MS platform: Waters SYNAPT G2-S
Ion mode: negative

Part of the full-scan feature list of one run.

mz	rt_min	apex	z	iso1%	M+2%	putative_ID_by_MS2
385.113	2.27	7.1e3	-	-	-
153.019	2.27	7.1e3	-	-	-
165.056	2.27	6.8e3	-	-	-
409.153	2.27	6.2e3	-	-	-
399.128	2.27	5.8e3	-	-	-
445.206	2.27	5.5e3	1	28	-
123.045	2.27	5.3e3	-	-	-
429.137	2.27	4.4e3	-	-	-
364.168	2.27	3.3e3	-	-	-
181.087	2.27	3.3e3	-	-	-
425.107	2.27	3.3e3	-	-	-
212.003	2.33	5.9e6	-	-	-
218.997	2.33	1.8e5	-	-	-
139.040	2.33	1.6e4	-	-	-
161.024	2.33	3.7e3	-	-	-
178.051	2.41	2.9e6	1	8	-
263.103	2.41	1.2e6	-	-	-	Phenylacetylglutamine, C13H16N2O4 [M-H]-
145.062	2.41	3.2e5	-	-	-
326.087	2.41	7.2e4	-	-	-
175.025	2.41	3.8e4	1	5	-
250.072	2.41	3.6e4	-	-	-
322.092	2.41	2.8e4	-	-	-
251.013	2.41	2.2e4	-	-	-
217.108	2.41	9.1e3	-	-	-
361.112	2.41	7.6e3	-	-	-
128.035	2.41	7.5e3	-	-	-
393.079	2.41	7.4e3	-	-	-
403.160	2.41	6.8e3	1	15	-
210.077	2.41	5.6e3	-	-	-
306.101	2.41	5.4e3	-	-	-
355.102	2.41	4.5e3	-	-	-
469.133	2.41	4.0e3	-	-	-
383.097	2.41	3.6e3	-	-	-
230.997	2.47	5.9e5	-	-	-
373.113	2.47	1.4e5	1	14	-
151.040	2.47	1.3e5	-	-	-
241.119	2.47	5.7e4	1	11	-
357.118	2.47	4.4e4	-	-	-
242.012	2.47	4.2e4	-	-	-
287.022	2.47	3.6e4	-	-	-
367.102	2.47	3.0e4	-	-	-
399.164	2.47	2.3e4	1	21	-
401.180	2.47	2.2e4	1	20	-
258.991	2.47	2.2e4	-	-	-
395.095	2.47	2.0e4	-	-	-
289.038	2.47	1.8e4	-	-	-
415.032	2.47	1.5e4	1	21	-
371.133	2.47	1.4e4	-	-	-
246.991	2.47	1.4e4	-	-	-
197.082	2.47	9.3e3	-	-	-
167.035	2.47	7.8e3	-	-	-
335.134	2.47	7.8e3	-	-	-
525.122	2.47	5.9e3	-	-	-
429.211	2.47	5.8e3	1	27	-
443.191	2.47	5.3e3	1	22	-
153.092	2.47	4.5e3	-	-	-
207.066	2.47	3.4e3	-	-	-
230.012	2.53	5.0e5	-	-	-
226.018	2.53	1.2e4	-	-	-
331.048	2.53	9.1e3	-	-	-
259.118	2.53	8.6e3	-	-	-
261.043	2.53	8.2e3	-	-	-
411.092	2.53	4.4e3	-	-	-
257.102	2.53	3.5e3	-	-	-
193.035	2.61	7.6e4	-	-	-
113.024	2.61	3.1e4	1	7	-
368.079	2.61	2.1e4	-	-	-
343.138	2.61	1.9e4	-	-	-
259.027	2.61	1.1e4	-	-	-
257.011	2.61	9.9e3	-	-	-
215.092	2.61	9.4e3	-	-	-
131.035	2.61	6.0e3	-	-	-
439.122	2.61	5.6e3	-	-	-
199.097	2.61	5.2e3	-	-	-
468.185	2.61	4.8e3	-	-	-
205.049	2.61	4.3e3	-	-	-
447.221	2.61	4.2e3	-	-	-
177.055	2.61	3.5e3	-	-	-
318.101	2.61	2.7e3	-	-	-
345.154	2.67	3.6e4	1	17	-
341.123	2.67	3.5e4	-	-	-
130.087	2.67	1.1e4	-	-	-
329.033	2.67	4.6e3	-	-	-
347.133	2.67	4.3e3	-	-	-
331.102	2.67	3.4e3	-	-	-
103.003	2.67	3.0e3	-	-	-
350.087	2.75	8.6e3	1	20	-
187.008	2.81	6.7e6	-	-	-
107.050	2.81	6.7e5	-	-	-
397.002	2.81	3.7e5	-	-	-
615.208	2.89	2.3e4	-	-	-
173.082	2.89	8.0e3	-	-	-
527.247	2.89	5.0e3	-	-	-
495.222	2.95	4.7e5	-	-	-
203.001	2.95	8.7e4	-	-	-	C7H7O5S-
273.007	2.95	2.1e4	-	-	-
217.017	2.95	1.2e4	-	-	-
123.045	2.95	1.2e4	-	-	-
405.044	2.95	9.8e3	-	-	-
397.148	2.95	7.9e3	-	-	-
373.112	3.01	4.9e4	-	-	-
557.058	3.01	4.7e4	1	25	-	C22H21O15S-
359.133	3.01	1.7e4	-	-	-
395.094	3.01	1.7e4	-	-	-
579.040	3.01	1.3e4	-	-	-
489.139	3.01	7.3e3	1	27	-
370.095	3.01	4.5e3	-	-	-
197.081	3.01	3.8e3	-	-	-
381.027	3.01	3.1e3	-	-	-
429.175	3.01	3.0e3	-	-	-
325.092	3.01	3.0e3	-	-	-
227.129	3.01	2.7e3	-	-	-
375.128	3.09	4.2e4	1	17	-
255.135	3.09	1.5e4	-	-	-
165.056	3.09	9.7e3	-	-	-
397.110	3.09	9.5e3	-	-	-
383.132	3.09	8.3e3	-	-	-
447.222	3.09	6.9e3	1	24	-
145.062	3.09	5.6e3	-	-	-
383.096	3.09	5.1e3	-	-	-
287.149	3.09	4.6e3	-	-	-
199.097	3.09	3.8e3	-	-	-
241.107	3.09	3.2e3	-	-	-
185.082	3.15	1.4e5	-	-	-
427.196	3.15	5.7e4	1	22	-
207.064	3.15	4.3e4	-	-	-
401.180	3.15	3.1e4	1	20	-
283.027	3.15	2.2e4	-	-	-
343.139	3.15	1.3e4	-	-	-
403.159	3.15	1.0e4	1	23	-
429.211	3.15	9.9e3	-	-	-
431.226	3.15	7.5e3	-	-	-
437.110	3.15	6.7e3	-	-	-
289.038	3.15	4.6e3	-	-	-
203.071	3.15	4.2e3	-	-	-
439.122	3.15	4.1e3	-	-	-
495.183	3.15	4.0e3	1	21	-
263.103	3.15	3.6e3	-	-	-
205.050	3.15	3.2e3	-	-	-
147.045	3.15	3.0e3	-	-	-
372.111	3.23	2.0e4	-	-	-
357.118	3.23	9.8e3	-	-	-
212.002	3.23	9.3e3	-	-	-
239.090	3.23	7.0e3	-	-	-
267.134	3.23	6.0e3	-	-	-
478.170	3.23	5.8e3	-	-	-
349.149	3.23	5.0e3	-	-	-
162.023	3.23	4.5e3	-	-	-
181.087	3.23	4.1e3	-	-	-
178.051	3.23	3.7e3	-	-	-
445.170	3.23	3.6e3	1	26	-
301.165	3.23	3.6e3	-	-	-
381.117	3.23	3.5e3	-	-	-
425.105	3.23	2.9e3	-	-	-
264.087	3.29	5.2e4	-	-	-
341.123	3.29	1.1e4	-	-	-
297.043	3.29	8.2e3	-	-	-
463.123	3.29	4.9e3	-	-	-
259.027	3.29	4.8e3	-	-	-
451.122	3.29	4.3e3	-	-	-
233.043	3.29	3.7e3	-	-	-
393.117	3.29	3.7e3	-	-	-
249.076	3.29	3.1e3	-	-	-
369.118	3.29	2.8e3	-	-	-
439.159	3.37	7.4e4	1	19	-
236.093	3.37	2.1e4	-	-	-
204.066	3.37	1.9e4	-	-	-
243.123	3.37	1.2e4	-	-	-
363.164	3.37	9.1e3	-	-	-
441.172	3.37	7.6e3	-	-	-
495.221	3.37	6.3e3	-	-	-
525.232	3.37	6.3e3	-	-	-
275.022	3.37	4.4e3	-	-	-
285.133	3.37	4.0e3	-	-	-
195.066	3.37	3.6e3	-	-	-
507.147	3.37	3.2e3	1	34	-
459.148	3.43	1.2e4	-	-	-
449.201	3.43	7.0e3	-	-	-
431.226	3.43	6.7e3	-	-	-
335.152	3.43	5.0e3	-	-	-
430.215	3.43	2.5e3	-	-	-
327.107	3.49	3.5e4	-	-	-
361.149	3.49	1.5e4	-	-	-
477.175	3.49	1.0e4	-	-	-
135.045	3.49	7.6e3	-	-	-
349.089	3.49	7.6e3	-	-	-
453.174	3.49	5.0e3	-	-	-
323.058	3.49	4.5e3	-	-	-
229.144	3.49	2.8e3	-	-	-
253.106	3.49	2.7e3	-	-	-
226.017	3.57	2.2e5	-	-	-
197.082	3.57	1.0e5	-	-	-
219.063	3.57	4.5e4	-	-	-
153.092	3.57	2.7e4	-	-	-
248.095	3.57	2.7e4	-	-	-
425.179	3.57	8.6e3	1	30	-
385.185	3.57	4.1e3	-	-	-
287.050	3.57	2.8e3	-	-	-
179.071	3.57	2.7e3	-	-	-
258.134	3.57	2.7e3	-	-	-
269.149	3.63	1.8e4	-	-	-
387.200	3.63	7.4e3	-	-	-
407.063	3.63	4.1e3	-	-	-
523.201	3.63	3.7e3	-	-	-
313.092	3.71	3.1e4	-	-	-
243.123	3.71	1.3e4	-	-	-
335.073	3.71	1.0e4	-	-	-
265.105	3.71	5.0e3	-	-	-
273.006	3.71	4.1e3	-	-	-
141.092	3.71	4.0e3	-	-	-
333.062	3.71	3.9e3	-	-	-
343.138	3.76	1.2e4	1	22	-
193.050	3.76	8.5e3	-	-	-
367.102	3.76	8.1e3	-	-	-
401.179	3.76	6.4e3	-	-	-
193.035	3.76	6.2e3	-	-	-
451.157	3.76	3.0e3	-	-	-
405.175	3.76	2.7e3	-	-	-
459.149	3.84	4.6e4	1	19	5
385.168	3.84	4.5e4	-	-	-
481.131	3.84	1.6e4	1	21	-
325.092	3.84	1.1e4	-	-	-
445.205	3.84	1.1e4	1	29	-
199.007	3.84	8.3e3	-	-	-
222.974	3.84	5.8e3	-	-	-
335.134	3.84	5.5e3	-	-	-
283.118	3.84	5.2e3	-	-	-
447.221	3.84	4.9e3	-	-	-
473.128	3.84	3.2e3	-	-	-
393.079	3.84	3.2e3	-	-	-
229.017	3.90	9.4e3	-	-	-
399.164	3.90	9.1e3	1	20	-
453.138	3.90	5.8e3	-	-	-
549.153	3.90	4.7e3	-	-	-
263.090	3.90	3.7e3	1	21	-
377.144	3.90	3.7e3	-	-	-
197.118	3.90	3.2e3	-	-	-
204.067	3.96	2.2e5	-	-	-
447.093	3.96	8.8e4	1	21	5
359.134	3.96	8.2e4	1	16	-
183.103	3.96	4.4e4	-	-	-
175.025	3.96	3.7e4	-	-	-
113.024	3.96	1.6e4	-	-	-
425.144	3.96	1.2e4	-	-	-
273.044	3.96	1.1e4	-	-	-
427.122	3.96	1.0e4	1	14	-
363.165	3.96	9.2e3	1	22	-
201.023	3.96	6.1e3	-	-	-
457.134	3.96	4.8e3	-	-	-
357.118	3.96	3.6e3	-	-	-
245.139	3.96	3.1e3	-	-	-
261.043	3.96	3.0e3	-	-	-
217.018	4.04	9.6e4	1	8	4	C8H9O5S-
137.061	4.04	9.0e3	-	-	-
469.074	4.10	2.3e4	-	-	-
383.170	4.10	9.5e3	-	-	-
343.139	4.10	6.2e3	-	-	-
341.033	4.10	6.2e3	-	-	-
242.996	4.10	3.2e3	-	-	-
287.149	4.10	2.8e3	-	-	-
265.108	4.18	1.8e4	-	-	-
532.147	4.18	1.3e4	1	25	-
355.049	4.18	1.1e4	-	-	-
437.108	4.18	4.0e3	-	-	-
347.161	4.18	3.6e3	-	-	-
297.043	4.18	3.6e3	-	-	-
375.165	4.18	3.5e3	-	-	-
540.210	4.18	2.7e3	-	-	-
187.097	4.24	7.5e4	-	-	-
209.079	4.24	3.7e4	-	-	-	C9H14NaO4-
125.097	4.24	1.4e4	-	-	-
396.111	4.24	1.3e4	1	26	-
525.232	4.24	5.8e3	-	-	-
554.130	4.24	5.0e3	-	-	-
449.202	4.24	4.2e3	1	20	-
277.066	4.24	4.1e3	-	-	-
447.186	4.24	3.7e3	-	-	-
241.108	4.24	3.3e3	-	-	-
257.102	4.24	2.7e3	-	-	-
353.032	4.24	2.7e3	-	-	-
485.165	4.32	3.8e4	-	-	-
427.195	4.32	8.0e3	1	23	-
341.124	4.32	7.1e3	-	-	-
401.180	4.32	5.0e3	-	-	-
219.064	4.32	4.8e3	-	-	-
425.143	4.32	4.2e3	-	-	-
321.155	4.32	3.3e3	-	-	-
283.028	4.32	2.8e3	-	-	-
259.028	4.32	2.7e3	-	-	-
385.185	4.38	8.4e3	1	20	33
507.207	4.38	6.9e3	-	-	-
411.201	4.38	2.8e3	1	28	-
183.102	4.43	1.0e4	-	-	-
427.120	4.43	5.3e3	-	-	-
463.123	4.43	4.8e3	-	-	-
455.191	4.43	4.6e3	-	-	-
373.149	4.43	4.3e3	-	-	-
153.092	4.43	3.5e3	-	-	-
269.150	4.51	7.9e5	1	11	1
398.127	4.51	2.5e4	1	23	-
337.137	4.51	2.1e4	-	-	-
368.079	4.51	1.4e4	-	-	-
145.062	4.51	1.3e4	-	-	-
361.149	4.51	1.3e4	-	-	-
389.144	4.51	3.5e3	-	-	-
345.155	4.57	5.5e6	1	19	3
691.315	4.57	2.5e6	-	-	-
713.297	4.57	6.0e5	1	29	6
405.175	4.57	1.9e5	1	15	-
744.226	4.57	3.1e4	1	43	-
485.164	4.57	2.6e4	-	-	-
445.079	4.57	2.6e4	1	25	9
231.032	4.57	9.6e3	-	-	-
327.144	4.57	6.7e3	-	-	-
285.133	4.57	6.3e3	-	-	-
465.105	4.57	4.5e3	-	-	-
361.185	4.57	4.2e3	-	-	-
385.167	4.57	2.7e3	-	-	-
493.207	4.65	1.4e4	-	-	-
425.144	4.65	1.2e4	1	21	-
201.022	4.65	9.6e3	-	-	-
327.108	4.65	9.5e3	-	-	-
245.139	4.65	9.4e3	-	-	-
385.146	4.65	8.7e3	1	23	-
277.165	4.65	2.9e3	-	-	-
217.017	4.71	1.9e4	-	-	-	C8H9O5S-
383.152	4.71	1.3e4	-	-	-
427.157	4.71	1.2e4	1	21	5
363.164	4.71	7.6e3	1	16	-
185.118	4.71	2.9e3	-	-	-
287.058	4.79	9.3e3	-	-	-
521.184	4.79	5.3e3	-	-	-
372.111	4.79	3.9e3	-	-	-
201.113	4.79	3.6e3	-	-	-
267.122	4.79	3.3e3	-	-	-
269.138	4.79	2.9e3	-	-	-
345.154	4.85	2.8e6	1	14	2
389.089	4.85	9.4e4	-	-	-
413.140	4.85	8.2e4	1	16	3
781.282	4.85	1.4e4	1	38	-
445.077	4.85	7.7e3	-	-	-
411.070	4.85	7.4e3	-	-	-
509.235	4.85	7.2e3	-	-	-
481.127	4.85	6.4e3	1	22	6
433.111	4.85	6.0e3	-	-	-
433.205	4.85	5.4e3	1	30	-
444.070	4.85	4.2e3	-	-	-
849.270	4.85	3.7e3	-	-	-
429.109	4.85	3.5e3	1	23	-
766.205	4.85	2.9e3	-	-	-
393.237	4.91	3.2e3	-	-	-
398.126	4.99	1.3e4	1	23	-
383.169	4.99	5.9e3	-	-	-
283.118	4.99	4.9e3	-	-	-
385.184	5.05	8.1e3	1	28	-
387.164	5.05	5.2e3	-	-	-
513.231	5.05	5.2e3	1	25	-
185.118	5.05	3.4e3	-	-	-
243.123	5.13	2.0e4	1	13	-	C12H19O5-
245.048	5.13	1.4e4	-	-	-
425.179	5.13	1.2e4	1	20	-
265.105	5.13	8.1e3	-	-	-
199.134	5.13	8.0e3	-	-	-
229.017	5.13	5.6e3	-	-	-	C9H9O5S-
477.102	5.18	6.4e5	1	19	-	C22H21O12-
499.084	5.18	1.2e5	1	21	4
567.070	5.18	1.5e4	1	22	6
455.153	5.18	1.2e4	-	-	-
301.070	5.18	1.0e4	1	18	-
361.149	5.18	8.5e3	-	-	-
272.095	5.18	5.3e3	-	-	-
635.057	5.18	5.3e3	1	33	-
576.018	5.18	4.7e3	-	-	-
263.128	5.18	4.2e3	-	-	-
515.057	5.18	3.9e3	-	-	-
577.023	5.18	3.4e3	-	-	-
561.054	5.18	3.3e3	-	-	-
155.108	5.26	3.9e3	-	-	-
396.112	5.26	3.2e3	-	-	-
342.101	5.32	2.7e4	-	-	-
437.108	5.32	2.1e4	-	-	-
459.090	5.32	5.2e3	-	-	-
174.956	5.32	4.0e3	-	-	-
509.238	5.38	8.5e3	-	-	-
450.176	5.38	3.9e3	-	-	-
219.065	5.38	2.8e3	-	-	-
383.170	5.46	1.3e4	1	18	-
409.186	5.46	9.0e3	1	26	-
274.111	5.46	8.2e3	-	-	-
405.175	5.46	7.4e3	1	21	-
273.170	5.46	3.7e3	-	-	-
112.986	5.46	3.3e3	-	-	-
199.098	5.52	1.4e4	1	9	-
221.079	5.52	8.7e3	1	10	-
365.196	5.52	7.0e3	-	-	-
361.150	5.52	4.5e3	-	-	-
185.118	5.52	3.9e3	-	-	-
217.017	5.52	3.7e3	-	-	-
495.222	5.52	3.5e3	-	-	-
155.108	5.52	3.3e3	-	-	-
